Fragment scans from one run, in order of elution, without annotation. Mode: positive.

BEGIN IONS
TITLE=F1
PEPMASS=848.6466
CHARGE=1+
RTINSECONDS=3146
184.0275 100
185.1851 1
526.4562 3
538.4478 2
549.6100 3
551.4966 1
562.4430 1
575.5784 2
577.5690 2
580.4858 2
663.6833 6
665.7253 1
707.6334 78
708.3313 3
747.5273 2
787.6606 1
788.6351 13
789.6100 5
830.6273 1
831.7739 1
END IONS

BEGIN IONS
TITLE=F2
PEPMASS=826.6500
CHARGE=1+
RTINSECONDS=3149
184.0207 100
185.0217 20
186.0495 5
627.5605 43
641.7105 3
642.6552 1
664.7139 2
685.6231 7
703.6787 1
725.6660 1
728.7328 1
766.6445 5
767.5891 7
783.6047 10
784.5759 2
808.6078 3
END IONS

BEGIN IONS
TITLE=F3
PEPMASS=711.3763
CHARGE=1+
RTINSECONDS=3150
223.2467 1
292.2920 1
319.2820 20
337.3030 100
338.1336 1
339.9623 20
354.3405 1
564.5430 2
586.5984 2
587.5886 1
655.5065 11
694.2467 82
695.0143 2
END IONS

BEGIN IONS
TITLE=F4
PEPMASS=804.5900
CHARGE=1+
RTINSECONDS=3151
93.0692 3
95.0865 2
105.0138 3
184.0718 100
185.0754 18
186.0756 4
227.2539 3
247.2320 2
276.8955 2
322.3445 6
385.2712 19
395.2637 2
410.2261 2
420.3209 8
486.3382 2
529.6801 2
771.9355 2
END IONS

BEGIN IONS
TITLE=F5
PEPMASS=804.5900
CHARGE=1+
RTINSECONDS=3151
184.0071 18
184.9847 3
322.3356 2
385.2729 29
418.4083 2
420.2972 100
420.8975 4
605.5748 6
619.5965 1
663.6779 4
760.5933 5
761.5882 3
786.6180 14
END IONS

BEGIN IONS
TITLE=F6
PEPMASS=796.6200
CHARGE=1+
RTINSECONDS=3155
184.0080 100
185.0182 3
510.5053 1
528.3644 2
613.6998 2
615.7231 1
616.6177 1
641.6237 1
654.7126 2
655.6231 83
656.6142 1
735.5859 2
736.5713 27
737.5751 36
738.2215 1
778.5975 1
END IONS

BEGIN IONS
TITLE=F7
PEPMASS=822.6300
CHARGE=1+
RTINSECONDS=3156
184.0158 100
185.0131 3
510.4191 1
523.5765 1
526.4213 1
549.5717 2
551.6177 1
554.4809 5
637.6231 2
639.5626 2
681.6141 58
682.6258 1
762.6457 4
763.6210 16
805.7536 1
END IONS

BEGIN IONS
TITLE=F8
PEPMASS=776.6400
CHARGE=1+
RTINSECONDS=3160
184.0392 100
185.0215 24
186.0278 8
385.2785 12
387.2241 2
390.2810 3
392.2952 33
635.6149 2
732.5909 1
733.5786 8
758.6161 7
END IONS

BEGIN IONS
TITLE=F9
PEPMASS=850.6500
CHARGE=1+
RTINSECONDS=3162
184.0100 100
185.0091 12
185.9976 2
549.5396 1
551.5711 5
577.5379 8
651.5830 4
665.6952 1
667.7302 1
708.7335 1
709.6660 13
719.6805 1
791.6011 2
832.5167 2
833.6851 1
END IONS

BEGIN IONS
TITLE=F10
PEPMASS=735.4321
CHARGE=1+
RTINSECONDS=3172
184.0205 100
184.9770 11
185.9793 1
294.3032 2
321.9761 13
361.3538 18
379.3710 56
496.3936 1
589.5874 2
611.5757 4
718.3110 30
END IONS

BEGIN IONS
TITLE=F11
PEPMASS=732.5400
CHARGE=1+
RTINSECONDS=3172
184.0008 100
339.3249 3
340.2332 6
341.2653 3
364.2362 20
365.2402 30
366.2348 16
367.2769 6
368.2999 10
369.2968 6
392.2827 14
393.2749 25
394.2864 15
496.4113 1
591.5643 16
714.5974 19
END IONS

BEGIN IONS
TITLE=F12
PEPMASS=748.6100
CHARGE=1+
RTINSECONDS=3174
184.0100 100
185.0028 16
186.0039 6
364.2245 25
364.8448 1
385.2411 10
390.2158 2
510.4320 1
605.5959 3
606.5804 3
607.5918 25
730.5435 5
END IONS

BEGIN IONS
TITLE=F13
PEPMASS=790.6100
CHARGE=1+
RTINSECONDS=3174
184.0196 100
184.9995 24
186.0182 7
406.3199 2
525.4822 1
526.4515 1
605.5721 80
606.1807 3
649.5388 19
731.5306 3
747.5503 3
END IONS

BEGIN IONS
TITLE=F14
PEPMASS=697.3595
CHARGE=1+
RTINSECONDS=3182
305.2793 19
323.3000 100
339.9795 27
573.5024 2
585.4505 1
641.4855 18
680.2650 93
END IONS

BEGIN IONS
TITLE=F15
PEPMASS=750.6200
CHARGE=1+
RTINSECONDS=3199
124.9988 1
184.0719 100
185.0755 26
186.0762 10
END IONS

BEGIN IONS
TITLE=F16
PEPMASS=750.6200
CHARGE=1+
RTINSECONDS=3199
184.0190 100
185.0285 29
186.0158 11
359.2118 4
361.2435 6
364.2491 47
365.2435 3
366.2457 1
386.2939 1
387.2838 22
390.2669 29
392.2975 15
511.5052 1
609.5433 8
707.5750 2
732.5822 14
END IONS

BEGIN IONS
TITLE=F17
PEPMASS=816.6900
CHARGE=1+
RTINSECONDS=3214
184.0251 100
185.0170 23
186.0188 11
186.9869 1
631.5735 6
757.5933 4
797.7514 10
798.7416 15
END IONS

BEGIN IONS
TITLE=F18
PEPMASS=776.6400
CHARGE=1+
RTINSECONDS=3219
184.0421 100
185.0306 26
186.0182 9
385.2767 4
390.2862 2
392.2880 12
511.5059 1
652.6353 14
758.6602 3
END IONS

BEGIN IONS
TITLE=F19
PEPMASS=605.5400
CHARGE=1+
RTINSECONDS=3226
135.0341 9
137.0618 3
149.0759 6
151.1514 5
153.0714 3
163.1151 3
165.0870 6
179.1768 3
247.1913 20
248.2854 6
249.2229 8
264.2936 2
265.2002 100
266.2140 29
267.2209 42
303.2369 2
321.2982 20
322.2745 5
323.2809 5
339.2954 4
340.3035 11
341.3018 12
530.5254 6
531.5258 23
549.4857 10
586.7881 3
587.5577 15
588.4918 4
END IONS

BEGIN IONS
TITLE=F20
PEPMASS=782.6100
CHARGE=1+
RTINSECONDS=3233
93.0693 1
95.0849 3
109.1003 2
119.0847 2
121.1003 3
135.1157 2
146.9806 6
184.0720 77
236.2356 3
252.2668 18
264.2667 100
266.2823 2
282.2772 8
323.3474 2
337.2710 3
338.3393 2
356.3498 2
361.2711 2
362.2744 3
363.2769 2
393.3327 4
421.3241 2
577.5144 2
590.5830 2
599.4969 3
602.5824 9
604.5980 5
620.5939 2
END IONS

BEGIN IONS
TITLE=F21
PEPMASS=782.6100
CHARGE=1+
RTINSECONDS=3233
184.0305 9
264.2434 4
356.3492 2
361.2677 3
362.2749 4
363.2717 2
390.2897 7
392.2919 2
393.3085 4
420.3412 14
421.3351 22
422.3481 11
446.3644 6
590.6362 6
599.5634 3
602.6023 100
603.2755 4
604.6296 11
620.6191 44
621.3043 2
641.6085 15
723.5256 16
763.6249 2
764.6310 8
END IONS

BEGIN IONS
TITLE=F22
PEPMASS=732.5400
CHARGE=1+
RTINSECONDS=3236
184.0084 44
339.2372 3
340.2640 4
341.3654 3
364.2749 1
365.2607 2
392.2809 11
393.2786 20
394.2879 14
591.5925 100
592.5299 1
714.5754 6
END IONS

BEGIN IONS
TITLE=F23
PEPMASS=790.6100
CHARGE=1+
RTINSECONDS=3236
184.0206 39
185.0141 9
186.1074 3
605.5915 100
606.2023 4
649.5629 13
731.6081 2
747.5642 2
END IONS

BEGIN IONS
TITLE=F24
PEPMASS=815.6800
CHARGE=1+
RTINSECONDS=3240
184.0498 100
184.9946 26
186.0201 8
630.5811 4
756.5612 1
796.7274 8
797.7471 23
END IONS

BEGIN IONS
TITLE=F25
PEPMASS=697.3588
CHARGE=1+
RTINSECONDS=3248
209.1219 2
305.2941 18
323.2956 100
340.0013 24
573.5573 1
641.5504 8
678.6450 3
679.7612 17
680.3779 77
END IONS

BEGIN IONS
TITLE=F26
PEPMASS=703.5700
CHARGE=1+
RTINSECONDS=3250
184.0424 100
339.2893 9
340.2960 11
364.2636 41
365.2621 38
390.3775 1
391.2975 1
392.2852 2
393.2833 2
647.4791 1
685.6101 27
686.4902 1
END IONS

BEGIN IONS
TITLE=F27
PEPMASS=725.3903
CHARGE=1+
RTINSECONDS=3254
333.3204 8
334.3444 25
339.9799 19
340.9926 8
351.3635 37
352.3657 100
362.3318 1
363.2418 5
364.2666 17
365.2542 6
366.2440 3
390.2431 3
585.5276 4
666.6344 7
667.5398 4
670.6227 1
683.5659 4
707.8069 4
708.7888 15
709.4102 74
END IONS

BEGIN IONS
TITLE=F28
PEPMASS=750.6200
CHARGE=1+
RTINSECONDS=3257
124.9988 2
184.0720 100
185.0755 25
186.0763 10
END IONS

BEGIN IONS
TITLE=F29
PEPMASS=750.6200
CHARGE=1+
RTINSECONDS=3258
184.0062 100
185.0008 29
185.9895 10
359.3337 1
361.2979 2
364.2300 14
387.2625 6
390.2523 8
392.2959 4
511.4523 1
609.6160 2
626.6035 5
707.4866 1
732.5572 6
END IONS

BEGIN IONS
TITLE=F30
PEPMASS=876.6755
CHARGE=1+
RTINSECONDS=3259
184.0230 100
185.0488 1
564.5339 1
575.6333 1
577.5778 24
590.5898 1
592.5372 2
603.5503 11
605.6650 2
691.7426 6
693.6094 2
733.6945 2
734.7360 2
735.6926 21
745.6478 4
794.7247 1
858.7595 1
859.8250 5
END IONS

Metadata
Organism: Homo sapiens
MS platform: LTQ Orbitrap Velos
Study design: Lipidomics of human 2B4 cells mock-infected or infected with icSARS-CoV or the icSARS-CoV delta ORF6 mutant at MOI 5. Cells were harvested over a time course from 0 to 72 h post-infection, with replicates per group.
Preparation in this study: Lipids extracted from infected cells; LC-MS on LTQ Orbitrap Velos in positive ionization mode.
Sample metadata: time: 60 h post-infection; material: cells; method: lipidomics, positive ionization, LTQ Orbitrap Velos; dose: MOI 5; treatment: icSARS-CoV delta ORF6 mutant infection; strain: 2B4
Data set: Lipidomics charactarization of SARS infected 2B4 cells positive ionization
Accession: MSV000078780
